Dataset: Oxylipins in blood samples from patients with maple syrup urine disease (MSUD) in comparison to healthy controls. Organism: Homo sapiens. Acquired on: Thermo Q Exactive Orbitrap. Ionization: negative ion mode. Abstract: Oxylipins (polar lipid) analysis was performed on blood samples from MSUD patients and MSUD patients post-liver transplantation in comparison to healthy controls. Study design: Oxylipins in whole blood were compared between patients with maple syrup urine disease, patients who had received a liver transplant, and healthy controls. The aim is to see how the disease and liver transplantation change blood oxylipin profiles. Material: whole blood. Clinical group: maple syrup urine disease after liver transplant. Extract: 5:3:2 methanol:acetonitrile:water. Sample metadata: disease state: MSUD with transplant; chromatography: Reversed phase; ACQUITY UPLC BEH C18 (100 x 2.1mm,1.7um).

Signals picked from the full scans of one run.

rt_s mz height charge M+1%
36 284.925 2.0e5 - -
36 122.951 1.9e5 - -
36 328.839 4.0e5 - -
36 186.918 3.2e5 - -
36 286.854 2.7e5 - -
36 272.877 2.1e5 - -
36 312.865 2.0e5 - -
36 198.049 1.8e5 - -
36 270.993 1.8e5 - -
36 293.049 1.7e5 - -
36 346.810 4.1e5 - -
36 330.836 3.4e5 - -
36 246.874 3.2e5 - -
36 360.787 2.4e5 - -
36 404.768 2.3e5 - -
36 186.038 1.9e5 - -
36 430.771 1.8e5 - -
36 202.892 1.7e5 - -
36 412.800 1.7e5 - -
36 228.903 1.6e5 - -
36 496.672 1.6e5 - -
37 305.070 3.6e5 - -
37 352.755 3.5e5 - -
37 198.074 2.8e5 - -
37 212.020 2.5e5 - -
37 478.701 2.3e5 - -
37 402.771 2.2e5 - -
37 154.995 1.9e5 - -
37 308.979 3.9e5 - -
37 278.822 3.8e5 - -
37 418.745 2.6e5 - -
37 304.833 2.3e5 - -
37 488.730 2.2e5 - -
37 362.784 2.0e5 - -
37 340.864 4.1e5 - -
37 613.142 3.6e5 - -
37 112.922 2.7e5 - -
37 742.070 2.1e5 - -
37 197.043 1.7e5 - -
37 408.852 1.7e5 - -
